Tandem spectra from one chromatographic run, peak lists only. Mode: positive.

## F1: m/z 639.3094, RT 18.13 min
369.199 3
527.262 4
582.522 28
583.315 100
583.961 2
611.375 29

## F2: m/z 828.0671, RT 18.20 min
339.996 39
452.269 2
453.980 100
635.559 3
716.611 3
759.517 3
809.733 5
811.053 55
811.769 6
819.234 8

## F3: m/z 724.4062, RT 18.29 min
171.159 22
364.220 4
539.465 10
611.359 5
615.272 7
615.931 6
633.385 5
637.581 5
638.316 19
647.309 5
648.470 6
661.535 8
663.463 7
666.445 5
671.444 5
679.069 5
689.343 100
692.476 4
706.250 19
707.430 54
714.750 4
715.866 5

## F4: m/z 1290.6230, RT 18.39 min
321.243 24
614.251 16
653.329 28
659.540 30
660.524 28
717.654 34
832.504 13
972.455 100
980.847 13
1005.769 41
1006.685 17
1025.635 25
1026.681 14
1045.938 35
1114.252 14
1132.810 24
1149.287 37
1160.865 14
1196.789 24
1230.955 19
1255.950 13
1272.898 29

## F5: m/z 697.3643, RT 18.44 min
255.248 2
323.367 15
340.100 3
355.170 5
547.124 4
565.390 13
569.042 3
573.461 2
582.460 3
591.044 50
592.121 3
599.676 3
611.408 2
637.366 24
638.657 8
639.364 100
669.472 3
678.719 4
679.695 13
680.433 19
688.734 9

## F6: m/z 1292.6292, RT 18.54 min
511.439 7
526.423 11
636.452 12
656.424 25
659.413 10
717.509 9
759.099 10
832.531 12
974.739 100
1008.082 12
1063.494 5
1091.642 9
1094.742 8
1134.964 6
1154.009 7
1156.250 9
1157.634 5
1205.985 9
1229.884 6
1258.060 7
1261.589 13
1274.750 5

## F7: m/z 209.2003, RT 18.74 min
95.118 3
121.139 4
123.128 2
135.104 7
139.092 10
149.002 62
163.214 5
165.205 4
167.059 35
181.213 5
191.092 100

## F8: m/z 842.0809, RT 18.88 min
255.308 2
339.988 36
440.152 3
466.803 3
468.013 100
486.056 9
657.674 3
797.622 2
823.640 3
824.972 62
825.670 6

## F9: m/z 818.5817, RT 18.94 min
255.240 42
387.266 4
547.334 2
633.677 14
757.472 2
800.694 8
801.587 100

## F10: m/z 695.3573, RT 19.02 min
171.196 4
295.310 2
310.331 4
520.444 3
548.819 4
597.623 3
613.197 3
633.489 2
635.479 9
637.489 11
639.412 9
642.876 5
652.799 4
659.564 3
663.676 2
665.354 10
676.933 4
678.168 53
679.322 4
686.490 100
687.101 32
688.417 3

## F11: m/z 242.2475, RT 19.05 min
57.965 4
60.009 5
88.119 4
113.099 4
114.127 4
118.083 4
119.126 6
123.118 4
125.140 6
156.135 4
168.100 6
172.178 15
182.122 4
187.215 7
189.229 69
193.112 4
200.111 40
201.089 6
206.250 18
207.171 74
224.177 74
225.163 100

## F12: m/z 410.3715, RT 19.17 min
123.147 6
130.155 19
287.311 8
288.215 10
289.238 7
296.205 4
298.331 4
312.296 3
321.317 3
347.398 3
350.373 6
352.370 34
354.278 10
364.354 8
365.364 10
369.175 16
374.430 9
375.307 10
382.393 3
392.380 100
393.311 36
395.311 3

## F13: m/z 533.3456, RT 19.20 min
255.253 15
269.226 7
361.301 6
391.464 5
392.349 26
399.410 7
401.332 5
421.345 31
459.407 6
473.432 10
474.305 6
475.406 26
477.317 9
488.417 9
497.485 7
503.468 5
514.527 5
515.440 100
516.421 39
522.366 8
524.285 16
525.117 36

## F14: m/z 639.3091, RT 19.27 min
181.025 3
313.119 2
337.023 3
338.026 3
339.028 2
369.181 16
377.090 2
393.085 4
394.088 7
395.090 7
433.153 4
471.123 3
525.176 2
526.182 13
527.185 29
582.244 20
583.247 100
611.324 12
639.314 23

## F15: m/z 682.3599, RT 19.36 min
255.261 18
637.379 75
665.497 100
673.478 3

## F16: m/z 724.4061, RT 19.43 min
309.376 15
364.379 21
539.423 19
569.401 12
616.056 18
623.869 12
636.527 13
638.466 41
647.614 21
659.999 11
661.482 69
665.462 11
666.403 29
678.508 16
679.638 14
689.624 27
690.614 15
694.295 15
705.867 13
706.641 71
707.617 100
715.882 57

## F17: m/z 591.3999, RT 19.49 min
123.117 34
132.977 33
133.085 70
139.845 31
140.143 100
141.146 58
143.170 27
232.809 31
307.247 54
322.361 32
325.256 41
365.317 30
451.398 58
478.415 59
479.351 69

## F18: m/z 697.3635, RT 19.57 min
309.278 2
323.307 16
339.991 5
548.926 2
565.533 3
567.818 3
585.568 2
591.360 3
610.561 10
611.456 4
626.780 3
637.339 14
638.595 6
639.381 100
641.472 2
651.457 2
667.481 3
669.529 16
679.632 15
680.455 18
685.506 4
688.658 4

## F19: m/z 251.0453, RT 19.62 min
97.130 3
109.138 8
123.138 9
125.123 6
135.154 5
149.189 10
151.195 4
153.150 6
155.085 2
165.176 6
167.213 22
175.144 2
177.189 6
179.186 2
181.166 3
191.239 7
195.193 6
205.205 2
233.239 100

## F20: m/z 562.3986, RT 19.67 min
231.217 3
283.301 16
355.294 3
432.662 5
433.692 2
450.372 6
454.952 3
475.316 7
476.375 11
486.447 2
499.363 4
504.719 2
517.500 3
526.593 2
527.309 2
532.320 5
543.563 3
544.559 21
545.494 13
553.975 100

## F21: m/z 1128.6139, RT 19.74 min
307.137 57
519.313 54
520.397 100
598.582 36
653.484 62
654.364 58
659.217 37
687.689 34
809.514 48
853.673 55
883.673 46
890.638 51
900.801 33
903.593 32
1009.595 56
1021.115 39
1026.031 49
1068.461 34
1083.935 35
1093.903 68
1110.701 84
1111.674 93

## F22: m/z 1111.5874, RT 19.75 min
251.045 9
283.263 3
307.108 29
363.170 100
393.086 3
419.233 24
475.293 2
525.178 13
581.240 59
637.302 19

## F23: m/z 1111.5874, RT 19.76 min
251.000 10
307.078 10
363.142 26
419.256 23
474.692 4
475.322 41
525.208 3
581.314 24
637.357 100

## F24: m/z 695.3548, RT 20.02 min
281.198 2
283.290 5
284.195 2
307.274 2
309.314 6
310.230 2
359.224 2
517.670 2
565.373 2
611.447 2
635.568 2
637.397 5
639.304 6
642.457 2
660.460 3
664.878 4
665.595 2
677.806 30
678.552 30
686.640 100

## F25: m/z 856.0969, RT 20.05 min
309.358 3
340.007 31
419.427 5
436.098 4
454.151 2
480.802 3
482.060 100
500.179 17
769.647 3
803.822 3
820.747 3
826.045 2
837.266 3
838.519 21
839.303 28
847.397 2

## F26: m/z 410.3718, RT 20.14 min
183.166 3
288.241 3
289.310 9
297.169 3
310.373 2
323.071 3
336.371 3
349.428 3
350.313 8
351.431 5
352.275 29
354.267 6
364.432 8
365.389 9
369.282 16
374.354 8
375.281 4
379.384 3
382.385 6
391.333 3
392.341 100
393.307 37

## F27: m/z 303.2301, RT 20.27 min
135.120 6
149.049 12
163.106 4
165.153 3
173.129 4
177.064 14
187.111 3
189.104 3
191.111 11
201.112 100
203.223 4
205.165 3
215.208 4
217.185 3
219.123 18
229.252 5
233.130 10
245.220 5
247.075 14
257.263 9
285.220 47
294.774 3

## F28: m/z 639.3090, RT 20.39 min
181.025 3
337.023 3
338.026 3
339.027 2
369.181 14
377.089 2
393.085 4
394.088 7
395.090 6
433.152 3
471.122 2
526.182 13
527.184 29
582.243 20
583.247 100
611.323 11
639.313 24

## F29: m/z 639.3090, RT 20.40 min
527.212 3
582.549 31
583.290 100
583.974 2
611.353 21

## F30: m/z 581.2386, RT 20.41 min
147.117 6
239.046 6
295.109 3
337.023 31
393.085 46
394.089 3
469.117 22
470.119 2
525.179 92
526.182 10
581.241 100

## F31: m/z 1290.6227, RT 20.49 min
436.336 67
668.388 45
669.603 43
677.744 37
706.842 56
893.862 64
911.725 47
917.630 45
973.369 57
988.461 42
993.410 59
1000.789 83
1006.558 70
1012.716 57
1074.132 72
1080.124 41
1146.781 37
1148.906 100
1153.825 40
1172.891 81
1191.122 59
1248.931 55

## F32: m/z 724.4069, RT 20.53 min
364.266 11
504.757 11
539.583 28
589.583 14
611.585 12
615.944 35
637.484 28
638.425 29
643.678 14
661.522 50
664.718 12
666.734 23
675.525 11
689.604 27
690.689 18
693.891 17
705.455 10
706.714 92
707.633 100
709.722 11
715.895 46
716.698 11

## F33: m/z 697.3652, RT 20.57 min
323.230 10
340.119 4
610.454 6
637.267 9
638.423 5
639.312 100
651.651 2
678.562 2
679.558 14
680.403 14
688.874 3

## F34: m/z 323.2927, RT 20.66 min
95.085 18
97.101 10
109.101 31
111.117 8
121.101 9
123.116 46
137.095 6
137.132 13
139.112 6
149.132 9
151.148 15
163.148 9
165.163 15
177.163 6
181.158 7
191.178 8
265.252 32
281.283 24
287.272 6
305.246 10
305.283 27
323.297 100

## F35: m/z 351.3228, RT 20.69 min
109.104 5
123.106 5
127.044 9
149.168 5
151.192 14
163.209 3
165.134 5
207.248 4
209.232 4
229.191 6
239.233 62
240.184 4
251.187 4
267.163 5
293.352 6
295.208 12
305.216 5
315.380 17
333.306 95
334.309 9
335.312 16
351.324 100

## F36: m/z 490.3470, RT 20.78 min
239.093 8
308.317 5
347.281 13
351.342 100
360.385 4
376.651 4
377.403 14
378.345 60
399.282 7
403.498 4
416.322 8
417.441 6
427.386 4
432.456 9
433.518 10
434.378 66
445.224 17
454.530 4
455.401 9
472.385 58
473.347 100
481.776 9

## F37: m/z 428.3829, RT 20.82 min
167.094 6
209.067 6
255.272 8
267.234 10
285.040 7
288.231 6
297.224 10
318.950 9
340.918 31
354.317 7
359.223 6
364.337 7
365.339 45
368.393 9
372.205 18
382.203 16
383.273 49
393.322 20
396.296 6
400.370 8
410.324 64
411.279 100

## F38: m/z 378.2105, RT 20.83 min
94.941 30
115.140 30
139.115 29
140.929 27
194.029 32
237.171 31
257.061 29
271.165 29
360.323 100

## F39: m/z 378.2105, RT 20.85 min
99.084 6
141.172 6
196.207 10
207.255 5
210.260 7
240.268 5
248.188 6
252.213 6
266.233 7
279.305 5
294.344 7
305.327 8
308.372 5
322.302 12
332.347 7
333.339 8
342.377 6
343.289 13
346.356 6
350.359 6
360.321 100
361.275 89

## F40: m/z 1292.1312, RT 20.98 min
468.280 25
628.384 17
655.642 20
672.292 23
704.407 20
707.457 16
751.340 21
935.345 19
952.705 20
974.447 100
989.718 37
993.804 19
1035.800 21
1106.105 17
1108.828 38
1149.862 53
1182.655 22
1204.819 28
1229.866 17
1232.135 17
1263.910 20
1274.622 52

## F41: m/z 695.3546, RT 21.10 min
171.182 3
227.191 12
283.321 5
307.295 4
309.368 6
310.311 2
501.406 4
507.381 2
545.394 2
548.363 2
561.384 3
633.905 2
636.810 3
637.437 5
639.393 9
642.766 4
655.226 2
664.910 3
677.717 23
678.620 35
686.432 100
687.044 44

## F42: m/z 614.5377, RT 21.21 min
140.158 4
363.338 2
460.464 10
475.451 30
501.521 8
502.465 100
503.166 3
599.567 3

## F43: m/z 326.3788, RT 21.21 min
266.283 1
267.267 2
298.309 20
326.377 100

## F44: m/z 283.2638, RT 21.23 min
95.115 7
109.129 5
111.108 4
123.157 9
125.119 4
137.155 9
149.151 4
151.158 5
167.074 4
171.188 6
177.159 6
181.177 4
183.180 14
185.188 5
191.197 5
199.198 9
207.211 6
213.164 8
227.165 12
247.261 33
265.258 100
266.280 6

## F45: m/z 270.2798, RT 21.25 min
137.162 2
143.179 2
158.143 33
172.157 3
228.210 100
229.218 6
238.179 3
252.247 35
253.291 9

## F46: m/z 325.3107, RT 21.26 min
95.114 7
99.131 5
109.109 15
111.119 6
123.102 24
125.115 6
137.134 9
151.141 18
163.166 6
165.134 18
177.162 5
179.171 8
191.236 9
205.176 6
233.217 5
251.277 5
269.303 7
279.209 5
289.309 35
298.316 6
307.273 100
308.298 5

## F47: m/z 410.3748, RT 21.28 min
123.138 3
256.212 2
280.208 3
293.310 3
297.289 3
308.145 3
337.322 4
350.387 7
351.309 3
352.320 42
354.310 10
355.377 3
359.424 2
364.284 6
365.238 7
368.415 4
369.142 24
374.341 11
375.222 4
392.270 100
393.297 31
394.751 2

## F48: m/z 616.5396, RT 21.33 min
140.144 4
460.455 3
461.465 8
462.445 3
475.473 6
476.459 24
477.447 10
501.578 2
502.531 26
503.481 100
504.425 40
600.559 3

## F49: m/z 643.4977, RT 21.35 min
378.304 9
445.451 11
475.326 6
489.486 2
490.440 11
501.522 4
531.398 100
557.525 34
570.507 2
587.506 7
613.558 14
625.647 4
635.162 3

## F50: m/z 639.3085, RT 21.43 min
337.022 3
338.026 2
339.027 2
369.181 12
393.085 4
394.088 8
395.090 7
433.153 3
471.122 3
526.181 13
527.184 30
582.243 21
583.246 100
611.324 12
639.312 20

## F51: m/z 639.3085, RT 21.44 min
527.230 3
581.577 2
582.369 23
583.239 100
583.864 3
611.351 10

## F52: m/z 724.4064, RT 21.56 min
233.128 9
364.254 19
539.505 16
630.626 8
637.241 11
638.359 38
661.491 27
663.967 8
664.763 9
665.830 14
666.563 14
675.498 13
678.375 13
679.135 13
688.349 13
689.467 26
693.558 12
706.460 63
707.420 100
712.883 21
715.383 10
716.179 10

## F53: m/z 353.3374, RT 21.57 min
95.129 6
109.105 12
111.137 4
123.144 11
125.119 4
127.160 2
137.125 8
151.153 15
165.160 8
179.207 4
191.205 7
193.187 13
233.230 4
275.304 3
307.261 2
309.310 3
317.352 12
318.310 4
336.341 100

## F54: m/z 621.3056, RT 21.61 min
309.301 3
353.189 6
395.327 3
396.278 3
507.427 3
508.460 13
509.376 4
565.303 100
566.285 19
591.218 2
603.547 6
612.218 7
612.971 5

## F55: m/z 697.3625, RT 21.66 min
305.279 11
323.373 42
340.177 8
512.419 8
567.293 5
584.612 9
591.127 6
603.722 8
610.498 24
621.450 7
634.644 6
636.722 5
637.453 42
638.436 17
639.438 57
651.490 8
654.495 6
661.518 8
665.538 5
678.374 11
679.555 44
680.463 100

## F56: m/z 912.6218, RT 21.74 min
309.280 32
538.109 10
556.089 2
851.539 2
852.630 4
895.594 100

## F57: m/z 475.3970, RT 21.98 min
209.125 3
321.237 17
363.258 52
364.247 5
401.185 2
403.414 5
419.188 100
457.322 6
460.366 12
461.419 2
466.243 2

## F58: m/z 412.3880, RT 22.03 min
141.060 19
148.146 4
159.073 14
211.192 4
221.015 4
227.165 12
239.137 23
271.110 3
283.244 5
301.187 13
338.362 3
349.383 4
352.348 100
356.344 8
366.354 7
367.337 7
370.077 16
376.384 30
377.452 6
393.689 13
394.422 63
395.307 46

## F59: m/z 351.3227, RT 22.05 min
95.111 5
109.120 8
123.161 6
127.069 10
165.192 5
191.141 10
193.165 3
229.125 4
239.201 67
240.056 3
253.301 3
267.288 5
275.200 3
281.261 4
293.318 15
295.251 13
305.229 5
306.367 3
315.294 14
333.328 84
334.312 6
351.322 100

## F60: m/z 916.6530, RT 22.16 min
309.304 51
335.304 3
353.319 7
441.387 6
591.475 2
637.387 23
855.610 4
856.751 9
898.844 8
899.775 100

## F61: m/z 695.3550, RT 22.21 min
184.108 7
271.110 4
283.342 4
284.239 7
307.374 10
308.326 6
311.360 10
349.890 5
460.517 5
475.352 4
601.353 4
624.566 5
635.505 10
636.461 4
637.445 8
639.453 16
642.506 4
665.278 9
677.683 40
678.581 100
686.452 25
687.117 44

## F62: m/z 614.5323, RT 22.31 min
140.180 4
363.318 3
460.475 12
475.465 32
476.398 2
501.598 9
502.502 100
503.471 8
542.653 2
596.552 3
599.610 3

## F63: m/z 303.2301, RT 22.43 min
135.167 4
149.159 8
163.171 2
177.189 7
191.140 15
201.171 100
205.244 4
217.267 4
219.255 15
233.166 7
247.148 4
285.264 23

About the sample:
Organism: Homo sapiens
MS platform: LTQ Orbitrap Velos
Preparation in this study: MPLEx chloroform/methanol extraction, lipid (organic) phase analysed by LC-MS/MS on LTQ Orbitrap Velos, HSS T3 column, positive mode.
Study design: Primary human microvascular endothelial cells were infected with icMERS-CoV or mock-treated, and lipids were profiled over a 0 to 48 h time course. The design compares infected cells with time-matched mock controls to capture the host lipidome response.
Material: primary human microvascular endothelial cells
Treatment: icMERS-CoV infection
Method: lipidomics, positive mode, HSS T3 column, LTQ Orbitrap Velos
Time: 36 h
Extract: MPLEx chloroform phase (lipids)
Dataset: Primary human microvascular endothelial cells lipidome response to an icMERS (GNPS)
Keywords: omics, lipidomics, MERS-CoV
